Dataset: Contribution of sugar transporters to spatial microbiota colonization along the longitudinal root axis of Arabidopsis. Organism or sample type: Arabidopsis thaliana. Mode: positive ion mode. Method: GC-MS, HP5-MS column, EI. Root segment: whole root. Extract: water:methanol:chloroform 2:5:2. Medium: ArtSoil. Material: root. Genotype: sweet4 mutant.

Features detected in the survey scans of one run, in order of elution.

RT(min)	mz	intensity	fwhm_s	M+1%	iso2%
23.51	95.1	6.5e3	3	-	-
23.51	130.1	3.7e3	3	-	-
23.51	228.1	1.8e3	2	-	-
23.51	175.0	1.8e3	3	-	-
23.51	92.0	1.5e3	3	-	-
23.52	119.0	8.5e3	3	-	-
23.52	81.1	8.5e3	3	-	-
23.52	159.1	6.4e3	2	-	-
23.52	145.1	6.3e3	2	-	-
23.52	105.0	5.7e3	3	-	-
23.52	93.1	5.0e3	2	-	-
23.52	139.1	4.4e3	2	-	-
23.52	121.1	4.1e3	3	-	-
23.52	143.0	3.8e3	3	-	-
23.52	215.1	3.2e3	2	-	-
23.52	173.0	2.8e3	3	-	-
23.52	158.0	2.6e3	3	-	-
23.52	146.1	2.2e3	3	-	-
23.52	199.1	2.1e3	3	-	-
23.52	171.1	1.8e3	2	-	-
23.52	160.1	1.7e3	2	-	-
23.52	201.0	1.5e3	3	-	-
23.52	255.2	1.3e4	2	22	22
23.52	394.4	9.3e3	2	32	9
23.52	484.5	9.3e3	2	40	15
23.52	107.0	5.8e3	2	-	-
23.52	351.3	4.1e3	2	-	-
23.52	161.1	4.0e3	3	-	-
23.52	109.1	3.9e3	3	-	-
23.52	213.1	3.8e3	2	-	-
23.52	157.0	3.1e3	3	-	-
23.52	379.3	3.1e3	2	40	13
23.52	84.0	2.8e3	2	-	-
23.52	354.3	2.6e3	2	-	-
23.52	271.1	2.5e3	2	-	-
23.52	352.3	1.9e3	2	-	-
23.52	241.1	1.9e3	2	-	-
23.52	185.0	1.9e3	3	-	-
23.52	344.1	1.8e3	4	-	-
23.52	372.3	1.7e3	2	-	-
23.52	94.0	1.7e3	3	-	-
23.52	227.1	1.6e3	2	-	-
23.52	108.0	1.5e3	4	-	-
23.52	120.0	2.6e3	3	-	-
23.52	187.1	1.6e3	2	-	-
23.52	123.1	3.5e3	3	-	-
23.52	211.0	2.3e3	3	-	-
23.57	315.0	2.2e3	10	-	-
23.66	262.0	2.1e3	2	-	-
23.66	245.0	1.5e3	3	-	-
23.67	129.0	6.8e3	3	-	-
23.67	232.0	6.5e3	2	-	-
23.67	169.0	4.7e3	3	-	-
23.67	305.1	2.6e3	2	-	-
23.67	306.1	1.9e3	2	-	-
23.67	233.1	1.9e3	3	-	-
23.67	244.0	1.5e3	2	-	-
23.67	361.2	1.1e4	2	33	15
23.67	321.1	9.6e3	2	31	14
23.67	218.1	7.1e3	3	-	-
23.67	231.0	1.9e3	3	-	-
23.67	450.2	1.0e4	2	42	21
23.67	394.2	8.6e3	2	39	-
23.67	243.1	4.2e3	3	-	-
23.67	271.1	4.2e3	2	31	19
23.67	219.1	3.5e3	4	-	-
23.67	189.0	2.5e3	3	-	-
23.67	319.1	2.0e3	3	-	-
23.68	320.1	2.4e3	2	-	-
23.68	333.0	1.4e3	4	-	-
23.69	205.0	4.4e3	5	-	-
23.69	279.1	2.8e3	2	-	-
23.69	145.0	2.4e3	3	-	-
23.69	417.0	1.7e3	3	43	20
23.69	358.1	2.7e3	3	-	-
23.70	341.0	1.3e4	3	35	-
23.70	369.1	8.3e3	3	38	25
23.70	505.1	4.1e3	2	32	16
23.70	324.9	3.4e3	3	34	-
23.70	268.0	2.8e3	4	-	-
23.70	339.0	2.2e3	3	-	-
23.70	266.0	1.5e3	5	-	-
23.70	267.0	8.2e3	4	-	-
23.70	265.0	4.5e3	4	-	-
23.70	401.0	4.2e3	3	40	-
23.70	415.0	4.1e3	3	-	-
23.70	87.0	2.1e3	31	-	-
23.70	403.0	2.1e3	3	40	-
23.70	416.0	2.0e3	3	-	-
23.70	280.1	1.7e3	3	-	-
23.70	489.0	1.6e3	2	50	-
23.70	503.2	1.0e4	2	53	-
23.70	431.1	9.2e3	2	35	12
23.70	399.0	1.7e3	3	-	-
23.70	475.0	1.5e3	2	-	-
23.86	67.1	2.2e3	2	-	-
23.91	110.1	5.0e3	3	-	-
23.91	89.0	3.2e3	3	-	-
23.91	138.0	2.2e3	3	-	-
23.91	115.0	6.0e3	3	-	-
23.91	136.1	5.7e3	2	-	-
23.91	221.1	5.4e3	3	-	-
23.91	179.1	5.2e3	3	-	-
23.91	94.1	5.2e3	3	-	-
23.91	156.0	4.2e3	3	-	-
23.91	233.1	4.0e3	2	-	-
23.91	128.1	3.1e3	3	-	-
23.91	176.1	2.9e3	3	-	-
23.91	202.1	2.4e3	2	-	-
23.91	84.1	2.4e3	3	-	-
23.91	61.0	2.3e3	3	-	-
23.91	194.0	2.1e3	4	-	-
23.91	313.1	1.5e3	3	-	-
23.92	83.1	1.4e4	2	-	-
23.92	203.1	1.4e4	2	-	-
23.92	177.1	1.2e4	3	-	-
23.92	146.1	1.2e4	2	-	-
23.92	189.1	1.0e4	2	23	-
23.92	137.1	9.3e3	2	-	-
23.92	355.3	8.9e3	2	-	-
23.92	201.1	8.7e3	2	-	-
23.92	171.1	8.1e3	2	-	-
23.92	108.1	7.9e3	2	-	-
23.92	106.1	7.8e3	2	-	-
23.92	199.1	7.6e3	2	-	-
23.92	144.1	7.6e3	2	-	-
23.92	259.2	7.3e3	2	29	-
23.92	162.1	7.1e3	2	-	-
23.92	261.2	7.0e3	2	25	13
23.92	245.2	6.6e3	2	27	-
23.92	174.1	6.2e3	2	-	-
23.92	354.3	6.0e3	2	-	-
23.92	227.1	5.6e3	2	-	-
23.92	228.2	5.2e3	2	-	-
23.92	205.1	5.1e3	3	-	-
23.92	118.0	5.1e3	2	-	-
23.92	287.2	5.0e3	2	-	-
23.92	235.2	4.7e3	2	26	16
23.92	101.0	3.7e3	3	-	-
23.92	216.2	3.6e3	2	-	-
23.92	196.1	3.6e3	3	-	-
23.92	141.1	3.4e3	2	-	-
23.92	183.1	3.4e3	3	-	-
23.92	178.1	3.1e3	3	-	-
23.92	142.1	3.0e3	3	-	-
23.92	484.4	2.6e3	3	-	-
23.92	345.2	2.3e3	2	-	-
23.92	284.1	2.1e3	3	-	-
23.92	339.2	2.0e3	2	-	-
23.92	297.1	2.0e3	2	-	-
23.92	232.1	1.9e3	3	-	-
23.92	198.0	1.9e3	2	-	-
23.92	68.1	1.8e3	3	-	-
23.92	485.4	1.8e3	2	-	-
23.92	271.1	1.8e3	2	-	-
23.92	222.1	1.6e3	3	-	-
23.92	471.4	1.3e4	2	39	12
23.92	67.0	1.2e4	2	-	-
23.92	117.0	1.2e4	3	-	-
23.92	175.1	1.2e4	2	-	-
23.92	155.1	1.2e4	2	-	-
23.92	215.2	1.1e4	2	-	-
23.92	157.1	1.0e4	2	-	-
23.92	134.1	1.0e4	2	-	-
23.92	329.3	8.8e3	2	30	-
23.92	132.0	8.7e3	2	-	-
23.92	303.3	7.9e3	2	26	14
23.92	125.1	7.7e3	3	-	-
23.92	99.1	7.3e3	2	15	-
23.92	185.1	7.2e3	2	-	-
23.92	158.1	6.9e3	3	-	-
23.92	229.2	6.9e3	2	27	-
23.92	187.1	6.7e3	2	-	-
23.92	247.2	6.7e3	2	-	-
23.92	214.1	6.1e3	2	-	-
23.92	197.1	5.8e3	3	-	-
23.92	169.1	5.4e3	2	-	-
23.92	274.2	5.3e3	2	-	-
23.92	273.2	4.8e3	2	-	-
23.92	195.0	4.4e3	3	-	-
23.92	139.1	4.4e3	2	-	-
23.92	288.2	4.3e3	2	-	-
23.92	302.3	4.3e3	2	-	-
23.92	172.1	4.3e3	2	-	-
23.92	231.2	4.0e3	2	-	-
23.92	234.2	4.0e3	2	-	-
23.92	200.1	3.9e3	2	-	-
23.92	181.1	3.8e3	2	-	-
23.92	116.0	3.6e3	3	-	-
23.92	186.1	3.1e3	2	-	-
23.92	182.1	2.8e3	2	-	-
23.92	104.0	2.8e3	2	-	-
23.92	301.2	2.7e3	2	-	-
23.92	211.1	2.6e3	3	-	-
23.92	70.1	2.5e3	4	-	-
23.92	188.1	2.5e3	2	-	-
23.92	153.1	2.4e3	3	-	-
23.92	239.1	2.4e3	3	-	-
23.92	167.1	2.3e3	3	-	-
23.92	353.3	2.2e3	2	-	-
